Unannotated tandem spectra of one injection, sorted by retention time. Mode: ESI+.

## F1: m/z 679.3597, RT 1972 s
- 15-100%: 662.5668 661.5499 623.3552 619.1389 605.4670 603.2937 581.6177 515.0275 505.4685 184.0595

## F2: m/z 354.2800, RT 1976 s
- 15-100%: 337.2344 175.0033 103.0557
- 0-15%: 336.3867 309.2632 267.0375 174.2090

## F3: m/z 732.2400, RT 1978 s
- 15-100%: 669.0784 447.0488 431.1394 183.9699
- 0-15%: 446.1120 445.1036 430.0952 429.0965 373.0988 371.1368

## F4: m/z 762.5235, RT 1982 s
- 15-100%: 577.5903 184.0121
- 0-15%: 745.5001 744.5808 621.5613 578.7522 481.3745 185.0418

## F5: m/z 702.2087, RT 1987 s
- 15-100%: 685.5695 684.6470 683.7728 667.3817 642.5187 445.1117 429.1583 371.1290 364.3165 355.2017

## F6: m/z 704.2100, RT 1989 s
- 15-100%: 686.5745 685.7147 669.1678 617.5698 447.1893 184.1233
- 0-15%: 687.5206 563.6226 446.3455 445.0762

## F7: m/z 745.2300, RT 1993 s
- 15-100%: 728.5507 727.5791 726.6415 686.5112 685.6024 647.6561 604.7427 434.3961 433.2361 184.0524

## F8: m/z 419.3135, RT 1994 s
- 15-100%: 293.1000 289.1143 275.0762 261.0770 127.0595 85.0912
- 0-15%: 307.1523 148.9444 141.0224 113.1415

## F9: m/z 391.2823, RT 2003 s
- 15-100%: 279.0792 261.0297 166.9858 148.9437 113.1031
- 0-15%: 373.3299 233.1350

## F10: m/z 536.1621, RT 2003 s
- 15-100%: 415.0346 359.0268 344.9746 299.0603 281.0498 149.0441
- 0-15%: 341.0163 223.0623 221.0831 167.0545

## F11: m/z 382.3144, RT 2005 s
- 15-100%: 364.2198 337.1653 175.0233 103.0400
- 0-15%: 365.3339 347.2959 346.1476 328.0202 323.2187 219.9975

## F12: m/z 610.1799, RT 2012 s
- 15-100%: 355.0679 299.0602 285.0082 281.0495 221.0831 149.0441
- 0-15%: 418.9933 415.0348 400.9829 239.0935

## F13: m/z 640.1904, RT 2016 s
- 15-100%: 623.4114 621.7659 595.2568 584.3485 583.3558 455.5136 371.1012 355.1293 297.0454 281.1290

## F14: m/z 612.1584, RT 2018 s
- 15-100%: 357.0654 356.0680 355.0680 299.0605 287.0052 285.0085 221.0830 149.0440
- 0-15%: 402.9806 281.0486

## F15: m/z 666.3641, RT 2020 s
- 15-100%: 621.3063 509.1815
- 0-15%: 565.2444 453.1202 433.1509 335.1747 279.1127 271.2046 223.0500 215.1416

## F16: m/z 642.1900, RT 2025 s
- 15-100%: 625.4758 624.5009 623.5372 597.2316 579.5278 543.5997 542.5056 299.1773 283.1106 281.1246

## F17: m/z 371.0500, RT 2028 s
- 15-100%: 355.0470 353.2176 328.9991 259.1408 194.9809
- 0-15%: 311.0763 295.0418 241.1057 147.0721 129.0602

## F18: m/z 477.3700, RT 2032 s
- 15-100%: 459.4493 432.2935
- 0-15%: 460.3672 441.3966 431.4483 419.1782 417.3464 415.4977 403.2986 389.4056

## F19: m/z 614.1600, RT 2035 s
- 15-100%: 597.3296 596.6774 595.4404 551.5330 373.1690 359.1244 357.0466 299.0713 283.0703 282.0603

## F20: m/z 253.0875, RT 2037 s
- 15-100%: 235.2495 217.1513 211.0554 197.1492 195.0151 193.1007
- 0-15%: 236.1879 207.1824 169.1535 137.1003

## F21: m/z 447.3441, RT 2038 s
- 15-100%: 431.1262 307.2548 289.0814 141.0452 85.0995
- 0-15%: 430.2685 429.3075 389.4268 343.2113 148.9934

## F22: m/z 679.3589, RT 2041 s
- 15-100%: 662.4739 661.5298 660.5258 621.6262 619.5514
- 0-15%: 649.7432 634.5010 605.3777 585.2488 184.0780

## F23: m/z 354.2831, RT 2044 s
- 15-100%: 337.2580 175.0743 103.0598
- 0-15%: 336.3805 309.1958 266.9532

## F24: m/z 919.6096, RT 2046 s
- 15-100%: 901.6245 861.7129 859.8950 856.7312 845.4982 827.6837 757.6079 645.7694 382.0640 357.1760

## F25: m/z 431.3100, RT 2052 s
- 15-100%: 208.9516 98.9837
- 0-15%: 361.0233 343.0134 320.9180 311.2936 210.9488 149.0442 149.0223 125.1319

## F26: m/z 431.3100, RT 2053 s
- 15-100%: 413.2858 343.0449 320.8836 318.9177 307.1421 289.0276 273.0258 237.0245 141.0732 125.0481

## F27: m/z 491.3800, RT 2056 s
- 15-100%: 491.3867 474.5037 473.4767 446.3927 433.3871 431.4164
- 0-15%: 447.5305 435.2708 428.3411 393.3852

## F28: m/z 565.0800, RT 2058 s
- 15-100%: 547.4062 546.5313 509.2584 371.0399
- 0-15%: 548.5549 507.4045 505.4700 355.1903 335.2615 253.2063

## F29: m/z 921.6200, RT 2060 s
- 15-100%: 903.6714 886.8356 876.5979 835.6862 834.6028 780.6564 676.3195 617.4623 603.6593 504.2941

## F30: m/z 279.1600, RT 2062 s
- 15-100%: 261.2214 204.9713 149.0316
- 0-15%: 251.1581 243.1761 233.1001 221.1889 219.0914 167.0303 151.1514

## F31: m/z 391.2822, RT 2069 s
- 15-100%: 279.1005 261.0002 166.9568 148.9465 113.0665
- 0-15%: 373.3766

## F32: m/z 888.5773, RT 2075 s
- 15-100%: 870.5920 857.5966 828.7009 814.6825 801.6346 800.5499 703.6812 456.3244 455.3826
- 0-15%: 628.6469

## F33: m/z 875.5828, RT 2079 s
- 15-100%: 857.6526 830.6395 817.7212 815.5139 790.6351 789.6196 788.5771 787.6165 770.6188 690.6761

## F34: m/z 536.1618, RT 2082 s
- 15-100%: 415.0345 359.0268 344.9745 299.0603 281.0498 149.0441
- 0-15%: 341.0163 223.0623 221.0833 167.0545

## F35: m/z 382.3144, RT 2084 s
- 15-100%: 364.2607 337.2372 175.0653 103.0864
- 0-15%: 365.2559 354.3831 346.3804 322.2159 284.2321 268.1372

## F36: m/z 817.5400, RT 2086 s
- 15-100%: 505.2292 487.2185 433.2300 313.2721 195.0016 184.0722
- 0-15%: 415.2183 385.2711 219.1733 185.0760

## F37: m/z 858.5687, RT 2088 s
- 15-100%: 771.4843 673.5125 651.5299 207.9968 184.0720 120.9656
- 0-15%: 770.4724 624.2891 487.2176 119.0855

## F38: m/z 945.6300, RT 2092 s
- 15-100%: 927.8184 900.6586 770.5647 681.4667 647.6017 592.2504 552.3734 524.3788 362.1656 219.1797

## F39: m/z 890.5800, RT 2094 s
- 15-100%: 872.7786 803.6173 705.5511 651.7062
- 0-15%: 858.5603 854.5609 842.5096 792.7521 728.6954 606.2365

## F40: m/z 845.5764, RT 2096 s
- 15-100%: 219.1728 217.1571 184.0721
- 0-15%: 507.2349 506.2330 346.1742 260.1647 222.0131 163.1114 120.9655

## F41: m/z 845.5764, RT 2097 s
- 15-100%: 632.3151 564.3297 346.1417 219.1351 217.0953
- 0-15%: 827.5948 688.5128 660.7020 576.3685 507.3662

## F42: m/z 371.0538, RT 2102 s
- 15-100%: 355.0598 353.0671 328.9965 259.1360 194.9995
- 0-15%: 311.0630 295.0563 241.1562 147.0197 128.9930

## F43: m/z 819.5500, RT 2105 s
- 15-100%: 801.5031 634.5992 481.2292
- 0-15%: 802.6254 633.6863 459.2572 433.2513 340.2611 339.3146 337.2974

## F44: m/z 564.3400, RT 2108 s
- 15-100%: 346.1744 260.1630 219.1731
- 0-15%: 564.3382

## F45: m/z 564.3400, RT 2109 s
- 15-100%: 346.1149
- 0-15%: 546.4716 346.7198 260.0826 219.1004

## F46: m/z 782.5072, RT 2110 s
- 15-100%: 346.1743 303.1684 260.1629 219.1729 184.0721

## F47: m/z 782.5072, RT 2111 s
- 15-100%: 564.4026 346.1878 260.1695
- 0-15%: 723.6404 641.6687 563.4175 303.1527 244.1315 219.1281 184.0594

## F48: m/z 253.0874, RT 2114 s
- 15-100%: 235.1772 217.1670 210.9587 207.1728 194.9792 193.0729
- 0-15%: 225.1602 169.0135 137.1718 123.0435

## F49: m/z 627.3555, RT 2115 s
- 15-100%: 341.2943 195.0193
- 0-15%: 610.4794 609.5448 582.4418 553.3876 551.5004 499.3589 325.2725 267.1835

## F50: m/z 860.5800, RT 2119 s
- 15-100%: 842.6678 773.6558 675.6058 653.7374
- 0-15%: 843.8270 772.7642 762.7090 674.6636 673.5409 207.9955

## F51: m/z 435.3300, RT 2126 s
- 15-100%: 417.3456 322.8445 291.1174 290.0653 277.0878 276.1126 142.0663 141.0518 128.0642 127.0287

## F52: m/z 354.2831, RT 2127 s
- 15-100%: 337.1766 175.0380 103.0462
- 0-15%: 336.3914 309.2044

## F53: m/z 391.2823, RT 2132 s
- 15-100%: 279.0900 261.0743 166.9745 148.9488 113.0492
- 0-15%: 373.3481 251.1888

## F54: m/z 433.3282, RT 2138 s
- 15-100%: 307.1917 293.1731 289.1059 275.1461 141.0856 127.0744 99.0898 85.1099
- 0-15%: 320.9544 148.9836

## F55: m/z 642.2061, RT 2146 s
- 15-100%: 359.0266 355.0672 299.0603 285.0084 237.0776
- 0-15%: 371.0991 341.0173 281.0496 223.0629 100.1115

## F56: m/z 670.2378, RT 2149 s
- 15-100%: 607.2213 593.1225 464.2210 463.1674 445.1106 407.0663 371.0652 369.1569 355.0625 223.0027

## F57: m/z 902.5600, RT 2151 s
- 15-100%: 884.9030 842.4138 817.7003 816.6127 815.5594 740.5253 717.7551 456.3604
- 0-15%: 844.6134 843.4396

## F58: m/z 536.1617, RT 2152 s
- 15-100%: 415.0342 344.9743 299.0601 281.0496 149.0440
- 0-15%: 359.0266 341.0162 223.0622 221.0827 167.0544

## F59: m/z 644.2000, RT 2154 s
- 15-100%: 357.0653 356.0678 355.0673 299.0607 287.0047 285.0074 239.0738 238.0776 237.0772
- 0-15%: 301.0575

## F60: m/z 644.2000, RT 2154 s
- 15-100%: 609.1846 595.1733 447.1065 373.0744 371.0528 357.0658
- 0-15%: 594.1627 372.0892 356.0607 355.1127

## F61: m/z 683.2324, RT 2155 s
- 15-100%: 665.4967 664.6882 638.4350 637.4877 625.5790 624.5233 623.3745 607.4922 585.6579 498.4662

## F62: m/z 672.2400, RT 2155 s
- 15-100%: 609.3005 595.1353 594.2133 447.1047 373.1179 372.0706 371.0872 357.0395 356.0235 355.0481

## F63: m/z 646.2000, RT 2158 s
- 15-100%: 611.2308 597.1771 596.2815 449.1484 375.0968 373.1027 357.0587
- 0-15%: 447.1484 374.0927 359.0439

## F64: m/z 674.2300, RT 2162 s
- 15-100%: 611.2542 597.1781 596.3848 449.2150 375.1950 374.0680 373.1279 359.0955 358.1201 357.0952

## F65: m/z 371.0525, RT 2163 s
- 15-100%: 355.0591 329.0064 259.1496
- 0-15%: 353.0027 310.9931 294.9385 241.1489 195.0063 147.0163 128.9890

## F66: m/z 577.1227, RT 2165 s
- 15-100%: 560.4429 559.5207 558.5388 517.6248 489.1002 415.1289 355.0327 281.0184 239.2188 221.0274

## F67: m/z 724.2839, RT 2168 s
- 15-100%: 707.5172 706.4733 679.5894 665.5630 583.6136 386.3065 365.3887 364.3205 361.3559 359.2469

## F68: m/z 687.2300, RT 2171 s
- 15-100%: 669.6248 668.5739 629.5085 627.5773 589.6644 432.1034 431.1848 430.1218 429.1260 354.9976

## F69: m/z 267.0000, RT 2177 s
- 15-100%: 249.1922 239.1154 231.2119 211.0843 169.0529
- 0-15%: 250.1990 221.2152 209.0064 207.1220 123.0533

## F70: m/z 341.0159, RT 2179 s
- 15-100%: 326.0421 324.9163 323.2686 322.3497 305.2472 299.3443 285.2382 281.3230 267.2780 123.1396

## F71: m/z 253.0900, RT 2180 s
- 15-100%: 235.1423 217.1641 210.9846 194.9811 192.9178
- 0-15%: 207.1597 197.1524 175.0585 169.0010 125.0935

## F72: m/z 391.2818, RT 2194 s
- 15-100%: 279.0767 260.9677 166.9284 148.9479 113.0264
- 0-15%: 373.2791

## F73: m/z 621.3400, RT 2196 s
- 15-100%: 565.3196 415.2295 239.0710 225.0272
- 0-15%: 509.2357 351.2051 337.2083 281.1333 229.0533 161.0504

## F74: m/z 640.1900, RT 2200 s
- 15-100%: 622.4087 621.4973 594.9673 584.3925 583.3298 373.0615 355.0708 298.9448 297.0706 281.0299

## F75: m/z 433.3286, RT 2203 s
- 15-100%: 293.1212 289.1253 275.0714 148.9705 141.0575 127.0706 85.0965
- 0-15%: 323.0035 307.1479 99.1251

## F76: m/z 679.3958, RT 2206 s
- 15-100%: 621.3432 415.1757 239.0825 225.0656 184.0722
- 0-15%: 587.8771 538.8379 510.5006 337.1924 229.0970

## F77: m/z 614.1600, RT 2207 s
- 15-100%: 597.3676 596.6752 595.5738 359.1364 357.1478 299.0468 297.0479 283.0556 281.1206
- 0-15%: 355.2089

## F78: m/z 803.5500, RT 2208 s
- 15-100%: 221.1801 220.1763 219.1727 184.0721
- 0-15%: 708.0620 549.4460 503.8683 326.2643 201.2594 163.1114

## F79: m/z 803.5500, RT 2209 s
- 15-100%: 786.5427 785.8026 221.0707 220.0822 219.0924
- 0-15%: 784.8026 754.5813 730.4135 729.2816 203.0798

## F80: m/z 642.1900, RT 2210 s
- 15-100%: 624.3529 597.0687 593.0949 445.0343 371.1434 355.0579 299.1424 297.0380 283.0456 281.0630

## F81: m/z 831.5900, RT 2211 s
- 15-100%: 637.4108 220.0612 219.0543
- 0-15%: 813.6233 786.6591 771.5914 744.4852 646.5596 221.0664 203.0482

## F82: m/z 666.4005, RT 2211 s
- 15-100%: 621.3060 509.1817 453.1205 433.1514 279.1132 223.0503
- 0-15%: 377.0900 335.1745 271.2040 147.1159

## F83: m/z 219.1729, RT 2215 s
- 15-100%: 203.1504 202.1153 201.0115 163.1510 151.1960
- 0-15%: 181.0442 161.0950 142.1273 123.0994 107.0372

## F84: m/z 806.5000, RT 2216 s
- 15-100%: 806.5032 588.3375 370.1719
- 0-15%: 241.1550 219.1731 184.0723 152.0058

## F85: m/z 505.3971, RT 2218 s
- 15-100%: 489.2796 488.3796 487.4578 460.3049
- 0-15%: 496.9455 447.3206 445.2564 442.3304 417.2615 281.1735

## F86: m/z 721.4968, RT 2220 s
- 15-100%: 703.4626 685.6478 647.5016 622.4966 595.5924 578.6588 549.5411 185.0793 184.1388
- 0-15%: 662.6022

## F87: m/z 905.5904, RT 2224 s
- 15-100%: 647.6128 646.5219 601.5259 600.5167 599.4818 429.0926
- 0-15%: 888.6708 766.5791 645.5574 283.0603

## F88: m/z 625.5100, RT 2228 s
- 15-100%: 339.2536
- 0-15%: 607.4854 520.1771 369.3322 368.2772 315.3435 314.2435 313.2446 269.2487 203.0919

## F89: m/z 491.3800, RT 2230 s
- 15-100%: 446.3042
- 0-15%: 473.3479 445.3875 403.0624

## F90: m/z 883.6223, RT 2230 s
- 15-100%: 285.0214 284.0207 283.0172 100.1116
- 0-15%: 623.4889 601.5054 446.1563 313.2718 265.0065 219.1727

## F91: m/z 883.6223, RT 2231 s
- 15-100%: 623.5625 622.5524 621.6926 282.9990
- 0-15%: 842.5886 698.6207 665.4473 664.4290 285.0547 283.9601

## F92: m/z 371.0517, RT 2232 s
- 15-100%: 355.1063 353.0458 329.0166 259.1627 195.0279
- 0-15%: 329.6675 310.9875 294.9916 241.1422 147.0670

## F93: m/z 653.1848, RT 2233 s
- 15-100%: 635.4540 634.7639 597.3672 590.5010 447.2321 391.1237 342.4225
- 0-15%: 636.4255 607.5504 341.3966

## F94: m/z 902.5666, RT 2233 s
- 15-100%: 286.9884
- 0-15%: 698.4113 675.7114 495.3452 485.1952 451.2346 424.1066 406.1062 304.9979 184.0721

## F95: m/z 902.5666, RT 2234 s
- 15-100%: 842.5369 286.9734
- 0-15%: 884.6740 844.5590 642.6998 639.6034 599.8892 470.4409 469.5215 456.4300

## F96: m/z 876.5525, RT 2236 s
- 15-100%: 858.6560 816.5748 789.5762 765.5480 691.6411 632.5695 616.4926 615.4865 601.5973 577.5373

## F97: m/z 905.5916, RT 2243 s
- 15-100%: 645.5657 600.5695 599.6036
- 0-15%: 887.5601 860.6461 765.6161 313.2088 287.0200 283.0865

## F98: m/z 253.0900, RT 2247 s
- 15-100%: 235.1840 217.2247 211.0424 195.0107
- 0-15%: 225.0809 207.2196 197.1393 193.1219 169.0973 151.1078

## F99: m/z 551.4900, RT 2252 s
- 15-100%: 533.3199 477.4961 240.1523 239.1682 238.1562 237.1602 220.1576 219.2295 137.0016 135.0254

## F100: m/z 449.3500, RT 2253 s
- 15-100%: 431.3521 309.1948 308.2058 307.2971 291.1778 290.2011 289.1034 142.1008 141.1101 85.1098

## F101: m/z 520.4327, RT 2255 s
- 15-100%: 520.4297 503.4389 502.4323 475.2656 457.3520
- 0-15%: 504.2812 447.4738 430.0608 390.2508 281.0550

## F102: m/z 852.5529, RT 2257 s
- 15-100%: 835.5267 834.5615 794.6222 792.5984 767.5697 765.5404 711.7268 667.5870
- 0-15%: 789.7704 653.5611

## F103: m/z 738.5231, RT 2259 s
- 15-100%: 721.4736 720.5635 678.7905 677.6366 675.7555 662.4421 602.6830 597.6766 566.4607 553.9988

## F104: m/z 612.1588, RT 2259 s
- 15-100%: 357.0659 355.0675 299.0602 285.0078 281.0493 225.0414 223.0621
- 0-15%: 356.0693 287.0048 221.0831

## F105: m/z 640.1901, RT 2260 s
- 15-100%: 622.5057 621.5042 595.0234 583.4535 577.5620 373.0377 355.0395 299.0779 296.9864 281.0050

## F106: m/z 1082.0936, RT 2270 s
- 15-100%: 1065.1573 601.0861 573.0471
- 0-15%: 1066.1226 1063.7450 601.7572

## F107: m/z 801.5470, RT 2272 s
- 15-100%: 784.6392 783.7333 219.1083
- 0-15%: 782.8542 728.5922 616.3436 504.1888 219.9436 203.0869 183.9862

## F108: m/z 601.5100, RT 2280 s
- 15-100%: 315.2633 314.2991 313.2835
- 0-15%: 583.5312 319.2682 315.9170 270.2153 265.2724 204.1137 203.2111

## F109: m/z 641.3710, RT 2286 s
- 15-100%: 625.5336 624.5851 593.1700 371.0692 355.0671 196.0098 194.9266
- 0-15%: 607.2715 597.5689 445.1166

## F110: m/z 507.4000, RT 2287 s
- 15-100%: 507.3949 490.3620 489.4150 462.3651 461.4426 448.3672 447.3611 155.1127
- 0-15%: 471.5189 253.1111

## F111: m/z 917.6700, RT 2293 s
- 15-100%: 471.3127 470.3069 469.3117
- 0-15%: 899.5825 881.5021 832.5667

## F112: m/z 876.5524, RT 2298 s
- 15-100%: 791.4760 789.4380 198.9728 184.0725
- 0-15%: 667.5605 532.1934 479.8600 370.8187 164.7927 119.0527

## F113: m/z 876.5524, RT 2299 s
- 15-100%: 858.6968 831.5994 816.7214 791.5583 691.7205
- 0-15%: 841.2142 789.5659 771.6343 765.6141 756.5269

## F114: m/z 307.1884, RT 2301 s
- 15-100%: 289.1761 167.0057 148.9807 141.1070 85.1023

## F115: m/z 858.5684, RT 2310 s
- 15-100%: 771.4907 673.5118 651.5350 283.0173 207.9966 184.0719 120.9656
- 0-15%: 576.5088 447.3278 284.0215

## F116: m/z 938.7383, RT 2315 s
- 15-100%: 920.8116 880.6582 879.4674 878.3247 792.5233 766.5276 697.5137 680.0861 605.9816 518.1392

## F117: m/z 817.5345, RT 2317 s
- 15-100%: 745.4858 633.5802 601.5552 600.5388 220.1141 219.1280
- 0-15%: 744.6901 689.4468 688.4337 599.5309

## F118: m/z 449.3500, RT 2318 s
- 15-100%: 309.2264 308.2184 291.1713 290.2147 289.1227 143.0953 142.1176 141.1082 99.1106 85.1193

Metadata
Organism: Mus musculus
Acquired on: LTQ Orbitrap Velos
Material: lung
Time: 1 days
Method: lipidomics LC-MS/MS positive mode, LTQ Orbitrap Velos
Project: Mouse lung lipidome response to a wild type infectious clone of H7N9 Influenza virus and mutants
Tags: omics, lipidomics, H7N9
